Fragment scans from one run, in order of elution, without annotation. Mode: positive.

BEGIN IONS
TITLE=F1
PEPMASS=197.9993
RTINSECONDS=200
174.979 100
156.962 80
138.953 49
176.980 41
158.969 27
120.953 26
106.994 18
136.931 18
192.982 16
172.019 14
116.979 14
118.925 14
175.975 13
115.984 12
140.959 12
97.978 11
129.091 11
182.953 11
157.014 11
116.932 11
194.945 11
177.011 10
115.048 10
147.119 10
159.963 10
193.983 10
100.973 10
122.946 10
112.985 9
175.028 9
125.019 9
172.972 9
117.977 9
178.976 9
193.950 9
194.987 9
END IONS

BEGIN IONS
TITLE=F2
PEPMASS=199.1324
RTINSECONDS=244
174.973 100
156.964 51
138.952 50
176.981 45
158.973 40
175.989 23
175.970 19
107.051 15
127.991 15
139.953 14
194.985 14
164.046 14
162.974 13
154.968 13
192.985 12
128.946 12
159.963 12
116.928 12
132.967 11
174.006 11
120.951 11
142.097 11
156.179 11
172.959 11
158.067 11
179.975 11
122.948 10
100.935 10
107.946 10
107.084 10
157.049 10
115.941 9
115.984 9
140.957 9
157.965 9
170.959 9
END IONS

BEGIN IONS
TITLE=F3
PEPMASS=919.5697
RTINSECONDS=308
120.080 100
249.122 64
183.112 63
631.646 50
480.270 49
623.111 49
784.433 48
505.218 47
547.242 47
129.102 47
568.284 47
521.787 46
203.117 46
693.845 46
215.141 45
229.116 45
541.954 45
677.340 44
136.067 43
112.051 42
298.122 42
216.096 41
312.173 41
744.700 40
316.123 40
454.241 40
622.258 40
684.384 40
811.811 40
222.161 39
718.872 39
354.191 39
827.965 39
130.064 38
259.089 38
287.148 38
END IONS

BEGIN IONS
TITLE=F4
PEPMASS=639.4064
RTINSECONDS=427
639.408 100
637.410 6
390.880 5
301.146 4
459.335 3
563.126 3
272.158 3
483.942 3
467.797 3
504.013 3
357.232 3
340.222 3
328.867 3
363.257 3
433.867 3
476.488 3
482.827 3
588.850 3
392.867 3
464.368 3
513.258 3
339.214 3
424.882 3
240.924 3
318.066 3
337.094 3
399.356 3
500.351 3
358.235 3
489.314 3
549.365 3
155.071 3
361.181 3
419.039 3
327.240 3
237.934 2
END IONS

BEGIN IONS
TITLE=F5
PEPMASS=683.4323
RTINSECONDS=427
683.432 100
407.208 4
428.854 3
568.782 3
199.100 3
590.738 3
671.986 3
214.125 3
567.091 3
247.104 2
597.319 2
335.793 2
382.126 2
403.183 2
414.996 2
470.778 2
433.196 2
571.669 2
158.971 2
243.173 2
490.770 2
498.263 2
548.806 2
644.022 2
261.045 2
542.213 2
570.799 2
580.548 2
319.060 2
373.843 2
571.959 2
297.256 2
248.202 2
368.355 2
547.043 2
652.424 2
END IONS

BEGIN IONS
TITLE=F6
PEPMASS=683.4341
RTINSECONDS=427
683.435 100
557.315 3
597.330 3
332.392 3
356.112 2
375.239 2
232.932 2
410.843 2
527.808 2
158.966 2
413.822 2
135.005 2
464.780 2
596.244 2
177.110 2
243.120 2
615.158 2
283.865 2
457.318 2
390.075 2
398.868 2
406.150 2
473.300 2
462.494 2
501.126 2
511.993 2
527.776 2
669.402 2
357.220 2
543.983 2
628.583 2
136.058 2
256.915 2
331.176 2
166.921 2
508.809 2
END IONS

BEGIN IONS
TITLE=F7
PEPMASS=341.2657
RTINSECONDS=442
341.266 100
321.212 17
296.291 16
132.048 16
96.994 15
239.784 15
131.091 15
125.042 14
187.071 14
253.950 14
179.019 13
188.073 13
97.067 13
339.255 13
158.964 12
246.102 12
149.130 12
323.131 12
337.218 12
305.897 11
322.714 11
129.050 11
242.101 11
323.241 11
139.007 10
216.181 10
169.085 10
206.103 10
143.099 10
237.107 10
275.936 10
109.099 10
157.122 10
227.155 10
338.896 10
137.092 9
END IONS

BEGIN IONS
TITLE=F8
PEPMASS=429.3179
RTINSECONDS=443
429.319 100
158.964 13
340.225 12
324.323 10
312.194 9
311.359 8
138.988 7
357.227 7
326.255 7
297.238 7
334.163 7
157.104 6
342.183 6
367.196 6
178.971 6
325.336 6
275.840 6
413.279 6
251.911 6
260.162 6
321.062 6
321.206 6
288.249 6
254.921 6
409.273 6
237.086 5
308.056 5
312.300 5
380.995 5
383.280 5
356.213 5
387.264 5
157.000 5
201.133 5
163.144 5
203.032 5
END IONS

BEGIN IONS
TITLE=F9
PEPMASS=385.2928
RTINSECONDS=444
385.293 100
233.026 14
359.190 14
339.224 12
215.115 12
247.845 10
294.906 10
358.781 9
281.075 9
331.135 9
299.898 9
107.082 8
198.943 8
383.285 8
212.108 8
373.244 8
181.065 8
313.253 8
327.224 8
341.342 8
321.200 8
340.218 7
176.050 7
328.226 7
249.915 7
212.917 7
296.941 7
356.961 7
172.123 7
209.194 7
271.041 7
278.863 7
331.939 7
107.966 7
290.867 7
295.210 7
END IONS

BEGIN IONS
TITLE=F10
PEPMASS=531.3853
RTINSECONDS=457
531.386 100
293.183 15
158.961 9
395.061 9
147.112 8
111.112 7
324.043 7
388.247 7
529.247 7
162.997 7
332.866 7
294.176 7
324.892 7
416.852 7
229.043 7
262.927 7
273.939 7
325.206 7
326.000 7
341.709 6
402.317 6
436.944 6
393.190 6
448.964 6
454.063 6
135.113 6
429.204 6
349.187 6
361.013 6
364.952 6
419.837 6
244.924 6
161.003 6
184.065 6
382.207 6
425.911 6
END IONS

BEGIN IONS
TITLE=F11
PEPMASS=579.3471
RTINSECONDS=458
579.349 100
301.141 28
308.224 14
87.982 13
311.259 11
443.070 11
107.047 11
199.059 11
576.419 10
308.915 9
327.229 9
260.910 8
302.160 8
307.237 8
221.048 8
243.086 8
366.842 8
513.123 8
275.168 8
533.348 8
313.203 8
227.102 8
199.089 8
362.844 8
135.116 7
218.094 7
297.236 7
325.211 7
541.214 7
241.913 7
323.189 7
240.918 7
215.086 7
216.102 7
370.687 7
429.176 7
END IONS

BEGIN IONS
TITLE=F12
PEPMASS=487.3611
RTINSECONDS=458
487.363 100
87.981 19
90.977 18
374.247 17
123.082 16
244.884 15
263.043 15
387.085 15
302.070 14
484.274 14
365.150 14
312.880 14
301.157 13
229.065 12
312.293 12
332.867 12
432.336 12
470.821 12
97.077 12
250.997 12
452.480 12
246.033 12
247.066 12
273.140 12
262.905 12
384.835 12
325.179 11
340.853 11
353.207 11
239.052 11
240.913 11
257.269 11
297.102 11
310.227 11
109.946 11
135.003 11
END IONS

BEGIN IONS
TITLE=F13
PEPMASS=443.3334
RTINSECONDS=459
443.332 100
261.127 15
234.068 14
302.807 14
134.998 10
143.084 10
192.056 10
207.028 10
366.865 10
414.874 10
441.202 10
189.092 9
343.251 9
343.063 9
399.249 9
259.176 9
356.803 9
425.387 9
259.906 8
147.103 8
255.003 8
441.289 8
193.090 8
253.058 8
336.930 8
356.131 8
383.008 8
365.370 8
199.064 8
360.209 8
428.328 8
311.166 7
356.315 7
361.097 7
327.096 7
290.902 7
END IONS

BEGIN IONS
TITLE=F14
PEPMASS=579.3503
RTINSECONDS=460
579.349 100
301.137 11
483.579 7
576.421 6
164.931 6
444.046 6
359.109 6
382.849 5
560.299 5
291.217 5
338.114 5
216.073 5
305.247 5
325.213 5
155.068 5
575.450 5
227.089 5
494.083 5
311.247 4
360.934 4
391.344 4
288.918 4
314.884 4
184.071 4
320.151 4
367.196 4
557.128 4
266.975 4
520.757 4
548.821 4
280.203 4
322.242 4
411.117 4
445.131 4
536.774 4
416.885 4
END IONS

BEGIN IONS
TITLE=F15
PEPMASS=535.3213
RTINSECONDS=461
535.326 100
304.189 21
532.391 19
303.184 15
533.390 12
449.230 11
267.167 11
139.080 10
430.845 10
220.933 9
206.020 9
305.216 9
243.083 9
329.195 9
240.918 8
235.979 8
255.235 8
271.109 8
285.052 8
318.187 8
330.202 8
409.180 8
468.532 8
292.963 8
516.700 8
221.234 8
336.226 8
302.682 8
269.913 7
124.092 7
177.085 7
338.091 7
319.184 7
425.874 7
216.099 7
313.207 7
END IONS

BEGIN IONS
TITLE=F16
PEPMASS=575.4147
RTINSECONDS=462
575.412 100
303.183 29
285.175 26
267.162 17
304.188 9
210.158 8
304.904 7
133.084 7
209.085 7
371.038 7
305.244 6
327.218 6
112.998 6
139.075 6
325.100 6
189.089 6
268.172 6
307.223 6
400.958 6
165.087 6
291.227 5
273.181 5
286.176 5
378.911 5
400.855 5
405.925 5
496.370 5
560.614 5
301.137 5
320.147 5
487.231 5
375.251 5
507.316 5
514.010 5
287.915 5
453.225 5
END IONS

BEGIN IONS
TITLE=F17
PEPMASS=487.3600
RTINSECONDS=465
487.361 100
85.068 12
143.082 9
294.756 9
244.946 9
301.138 9
285.180 9
409.100 9
434.194 9
317.206 8
308.903 8
185.051 8
207.095 8
375.190 8
240.917 8
240.980 8
250.179 8
310.889 8
356.007 8
256.291 7
302.274 7
400.867 7
303.181 7
312.898 7
413.159 7
334.788 7
370.870 7
485.285 7
121.101 7
388.854 7
272.926 7
350.820 7
366.131 7
275.042 7
410.243 7
149.089 6
END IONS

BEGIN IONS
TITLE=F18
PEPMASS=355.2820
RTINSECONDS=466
355.282 100
303.177 29
285.173 16
122.109 15
76.026 14
218.952 13
98.976 12
131.095 12
230.137 12
127.073 11
99.063 11
245.114 11
124.085 11
192.883 11
338.856 11
161.103 10
113.074 10
222.905 10
231.124 10
320.873 10
148.086 10
304.186 9
191.037 9
287.180 9
324.863 9
240.924 9
321.212 9
339.211 9
349.243 9
97.043 9
215.101 9
159.076 9
321.989 9
172.035 8
100.974 8
353.214 8
END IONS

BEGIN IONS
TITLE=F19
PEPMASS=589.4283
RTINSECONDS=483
589.429 100
587.403 8
355.842 7
325.222 6
587.053 6
371.234 6
210.181 5
332.080 5
450.761 5
553.726 5
311.254 5
453.331 5
121.061 5
149.023 5
490.902 5
339.255 5
315.035 5
307.223 5
317.251 5
319.259 5
294.155 5
411.350 5
523.805 5
271.893 4
274.838 4
302.143 4
311.193 4
341.834 4
289.171 4
510.806 4
513.190 4
202.093 4
293.211 4
301.138 4
344.843 4
370.174 4
END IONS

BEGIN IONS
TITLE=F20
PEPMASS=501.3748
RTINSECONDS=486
501.375 100
226.954 12
158.969 8
395.096 8
197.924 7
206.040 7
278.906 7
199.148 7
322.866 7
412.299 7
178.060 6
247.204 6
315.180 6
386.846 6
399.117 6
402.261 6
171.126 6
494.591 6
339.229 6
285.079 6
294.945 6
307.258 6
374.270 6
499.284 6
90.972 6
245.142 6
290.027 6
389.874 6
174.996 6
386.463 6
145.098 5
300.890 5
355.220 5
381.166 5
181.158 5
212.914 5
END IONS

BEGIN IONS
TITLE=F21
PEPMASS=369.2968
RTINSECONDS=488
369.296 100
327.228 32
129.071 17
228.872 14
173.145 14
227.176 14
106.083 13
165.115 13
285.213 13
295.012 13
233.925 12
128.007 12
255.137 12
187.123 11
227.143 11
95.097 11
166.021 11
255.064 11
124.088 11
128.983 11
281.909 11
298.993 11
357.201 11
325.208 10
325.319 10
132.959 10
216.058 10
270.946 10
362.208 10
329.236 10
311.208 9
324.230 9
239.178 9
287.177 9
215.002 9
301.142 9
END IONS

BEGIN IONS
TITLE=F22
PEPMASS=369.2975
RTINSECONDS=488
369.298 100
327.232 33
145.130 13
324.331 12
122.100 11
193.104 9
84.969 9
105.071 9
297.222 9
169.103 9
113.089 8
125.091 8
281.172 8
285.999 8
120.978 8
242.166 8
328.233 7
179.059 7
183.045 7
212.134 7
326.237 7
155.083 7
224.109 7
331.258 7
329.244 6
142.951 6
347.036 6
339.266 6
155.026 6
257.036 6
258.923 6
143.082 6
290.895 6
145.106 5
197.904 5
270.086 5
END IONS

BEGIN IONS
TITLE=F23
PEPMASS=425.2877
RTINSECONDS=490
425.286 100
223.066 8
241.925 8
360.851 7
240.923 7
203.106 7
408.348 7
342.842 6
88.949 6
189.163 6
357.222 6
220.933 6
312.886 6
385.892 6
309.912 5
364.140 5
119.094 5
324.317 5
381.255 5
185.132 5
222.907 5
327.898 5
281.212 5
283.095 5
346.284 5
322.903 5
354.871 5
411.314 5
331.218 5
352.005 5
313.203 4
328.046 4
337.183 4
369.158 4
252.976 4
271.860 4
END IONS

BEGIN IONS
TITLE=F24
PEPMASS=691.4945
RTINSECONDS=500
691.498 100
177.120 6
301.155 6
107.964 6
322.864 6
232.838 6
175.017 6
164.929 6
164.977 6
287.089 6
304.927 5
370.847 5
462.818 5
510.909 5
337.014 5
402.835 5
297.139 5
584.795 5
226.948 5
289.838 5
601.001 5
646.759 5
497.753 5
220.948 5
259.128 5
327.241 5
344.840 5
673.408 5
442.794 5
240.915 4
361.837 4
422.860 4
491.162 4
512.411 4
686.508 4
180.063 4
END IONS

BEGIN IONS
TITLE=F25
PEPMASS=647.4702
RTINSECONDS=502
647.469 100
301.210 33
90.950 11
302.240 10
351.244 10
609.314 9
480.737 8
494.158 8
581.396 8
304.907 7
388.259 7
350.239 7
629.305 7
164.883 7
304.168 7
645.571 7
220.065 7
319.166 7
344.220 7
171.014 6
368.802 6
645.900 6
233.126 6
319.208 6
499.289 6
313.203 6
333.295 6
359.349 6
373.231 6
517.278 6
164.921 6
406.258 6
115.956 6
329.235 6
365.199 6
645.379 6
END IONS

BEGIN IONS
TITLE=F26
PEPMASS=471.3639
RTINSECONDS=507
471.365 100
244.129 6
231.185 6
343.220 5
331.124 5
116.993 5
273.018 5
459.480 5
149.130 5
307.115 5
455.348 5
357.231 5
432.096 5
275.161 5
153.049 4
345.241 4
380.290 4
384.180 4
240.927 4
336.245 4
355.256 4
404.213 4
429.151 4
346.340 4
389.176 4
405.149 4
229.074 4
425.297 4
429.180 4
218.943 4
267.066 4
261.112 4
369.165 4
410.340 4
461.319 4
251.196 4
END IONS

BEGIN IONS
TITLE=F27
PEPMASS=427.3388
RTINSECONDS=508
427.339 100
324.328 10
101.059 6
122.059 5
301.213 5
345.250 5
145.103 5
133.097 5
168.066 4
425.194 4
425.309 4
224.872 4
339.219 4
173.071 4
368.260 4
332.219 4
339.127 4
382.199 4
164.959 4
165.161 4
424.817 4
369.290 4
231.094 4
239.039 4
325.199 4
153.017 4
258.159 4
391.179 4
184.028 3
331.092 3
373.232 3
158.020 3
270.077 3
144.051 3
295.186 3
326.323 3
END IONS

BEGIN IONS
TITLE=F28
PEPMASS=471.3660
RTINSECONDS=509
471.364 100
406.130 11
417.356 10
112.072 10
201.054 10
355.261 10
425.260 10
378.423 9
281.032 9
137.008 9
233.190 8
360.349 8
297.280 8
329.206 8
222.920 7
344.231 7
238.115 7
406.326 7
469.363 7
266.972 7
345.232 7
367.334 7
217.091 7
181.065 7
352.378 7
358.118 7
429.250 7
228.043 7
333.193 6
343.220 6
424.198 6
439.308 6
144.116 6
357.355 6
224.952 6
269.750 6
END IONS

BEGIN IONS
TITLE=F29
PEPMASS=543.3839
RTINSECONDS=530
543.387 100
540.532 13
343.227 13
315.194 10
184.895 10
255.238 10
158.964 9
541.422 9
88.096 9
541.496 8
185.896 8
241.051 8
401.217 8
523.373 8
231.087 8
233.077 8
283.252 8
346.236 8
238.913 8
353.263 8
216.933 7
522.287 7
256.276 7
329.141 7
300.886 7
311.287 7
383.129 7
103.098 7
256.252 7
236.043 7
240.921 7
327.002 6
447.235 6
503.286 6
316.095 6
371.073 6
END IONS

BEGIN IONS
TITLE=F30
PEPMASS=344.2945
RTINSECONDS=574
344.294 100
135.120 14
328.260 13
144.135 12
165.054 11
162.026 11
205.094 10
301.186 10
144.991 9
273.159 9
319.212 9
137.092 9
240.138 9
314.252 9
185.132 8
243.076 8
224.106 8
288.266 8
320.218 8
297.294 8
342.227 8
147.083 8
242.853 7
81.070 7
146.111 7
151.017 7
283.282 7
342.369 7
133.099 7
152.060 7
184.081 7
327.721 7
331.272 7
329.267 6
340.244 6
187.112 6
END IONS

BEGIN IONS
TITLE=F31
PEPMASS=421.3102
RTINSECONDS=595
421.308 100
288.158 17
365.247 16
120.985 11
321.138 11
309.185 10
208.088 9
226.999 9
226.956 8
184.888 8
256.084 8
289.080 8
320.952 8
373.297 8
229.130 7
247.132 7
297.108 7
130.057 7
127.109 7
148.984 7
269.218 7
177.181 7
363.260 7
153.093 7
146.982 6
367.259 6
375.236 6
323.153 6
312.194 6
218.079 6
221.050 6
219.063 6
315.176 6
241.072 6
374.339 6
415.457 6
END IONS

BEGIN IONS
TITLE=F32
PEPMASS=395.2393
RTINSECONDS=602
379.309 100
393.217 76
99.112 57
90.980 55
93.064 51
136.044 49
182.932 48
322.252 46
226.966 46
158.961 43
218.091 43
288.280 43
121.066 43
87.112 40
101.059 40
365.252 40
189.088 39
187.120 38
123.122 37
131.825 37
191.106 37
323.174 36
199.091 35
174.064 35
136.081 34
272.129 34
207.123 34
243.086 34
349.227 34
149.096 32
163.071 32
349.261 32
378.257 32
285.111 31
327.229 31
341.198 31
END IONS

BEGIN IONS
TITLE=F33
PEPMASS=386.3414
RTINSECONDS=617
386.342 100
109.099 9
182.193 9
149.137 8
82.942 7
149.023 7
297.178 7
355.257 7
123.078 7
213.010 7
296.105 7
380.410 7
332.123 7
309.142 7
339.368 7
271.080 7
271.162 7
287.148 7
151.108 7
271.035 7
369.887 7
384.359 6
254.093 6
344.223 6
263.027 6
384.433 6
224.047 6
182.967 5
270.073 5
321.176 5
191.109 5
218.076 5
176.834 5
316.194 5
END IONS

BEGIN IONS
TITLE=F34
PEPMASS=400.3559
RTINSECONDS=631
400.357 100
172.134 12
284.255 9
243.139 7
173.150 7
250.138 6
297.174 6
316.199 6
233.077 6
233.105 6
258.182 6
125.002 6
223.063 6
133.083 6
167.989 6
355.198 6
383.273 6
398.292 6
285.113 6
199.008 5
129.053 5
225.815 5
243.967 5
161.127 5
220.101 5
274.779 5
385.307 5
178.092 5
184.896 5
257.113 5
268.101 5
308.339 5
365.120 5
266.171 5
385.147 5
173.061 5
END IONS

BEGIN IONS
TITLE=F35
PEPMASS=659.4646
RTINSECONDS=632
659.466 100
255.059 22
657.373 15
112.135 13
409.752 13
434.828 13
344.228 12
485.369 12
165.016 12
186.124 12
419.267 12
392.111 11
226.950 11
329.225 11
330.134 10
204.983 10
411.170 10
331.132 10
163.002 10
389.196 10
641.442 10
90.980 9
354.932 9
427.189 9
518.817 9
158.973 9
656.305 9
491.291 8
493.284 8
258.936 8
327.222 8
328.230 8
456.915 8
473.067 8
189.012 8
216.972 8
END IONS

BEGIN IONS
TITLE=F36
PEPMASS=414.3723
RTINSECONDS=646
414.374 100
240.046 7
401.986 6
303.181 6
204.062 6
371.295 5
412.327 5
158.963 5
311.219 5
312.152 5
260.182 5
173.022 5
211.033 5
261.161 5
315.205 5
298.282 5
281.119 5
234.141 5
159.119 4
177.017 4
371.172 4
383.900 4
412.299 4
163.002 4
253.112 4
275.003 4
287.228 4
369.333 4
411.730 4
327.236 4
358.175 4
399.126 4
107.966 4
299.204 4
398.337 4
177.162 4
END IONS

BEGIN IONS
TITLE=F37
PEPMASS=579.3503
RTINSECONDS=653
579.351 100
148.982 21
373.233 21
158.964 13
241.044 12
575.810 12
188.029 11
315.139 11
191.205 11
215.095 10
279.012 10
533.348 10
326.212 10
465.327 10
142.932 10
164.120 10
294.940 10
328.211 10
264.024 9
281.065 9
345.237 9
236.003 9
170.087 9
310.881 9
510.213 8
151.000 8
191.026 8
135.005 8
183.058 8
289.174 8
441.026 8
304.167 8
444.238 8
568.028 8
241.078 8
269.074 8
END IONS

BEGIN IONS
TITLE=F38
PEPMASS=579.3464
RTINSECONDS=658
579.351 100
373.227 37
327.230 14
98.096 12
375.247 12
262.865 12
218.993 11
90.972 11
444.142 11
422.995 11
231.056 11
343.214 10
217.080 10
273.143 10
445.051 10
247.091 10
255.056 9
307.007 9
184.888 9
148.911 9
378.203 9
408.216 9
210.017 9
315.674 9
369.164 9
325.250 9
577.475 9
199.066 8
374.233 8
376.994 8
533.284 8
189.061 8
328.236 8
315.141 8
413.138 7
493.250 7
END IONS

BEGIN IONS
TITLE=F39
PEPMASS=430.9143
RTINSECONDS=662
428.388 100
429.390 65
158.962 39
429.243 28
429.314 16
167.042 12
303.080 11
369.226 11
314.284 10
361.712 10
427.690 10
327.227 9
228.034 9
346.240 9
428.447 9
199.055 9
387.346 9
221.072 9
299.158 9
332.689 9
277.156 8
125.095 8
294.934 8
125.055 8
293.211 8
299.196 8
429.156 8
125.019 8
209.096 8
233.193 8
328.226 8
359.181 7
373.197 7
164.006 7
230.982 7
278.846 7
END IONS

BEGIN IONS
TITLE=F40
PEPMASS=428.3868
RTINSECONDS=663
428.388 100
158.963 8
226.949 7
90.976 6
201.094 5
175.146 4
231.097 4
293.201 4
364.109 4
213.009 4
214.049 4
245.179 3
144.955 3
153.911 3
234.074 3
231.163 3
329.192 3
133.113 3
166.983 3
313.173 3
426.369 3
169.010 3
233.077 3
413.355 3
191.937 3
385.198 3
315.123 3
357.746 3
175.017 3
194.108 3
198.991 3
227.961 3
290.176 3
346.244 3
356.300 3
372.019 3
END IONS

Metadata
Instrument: maXis
Run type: blank
Method: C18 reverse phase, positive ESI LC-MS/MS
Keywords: Metabolomics
Repository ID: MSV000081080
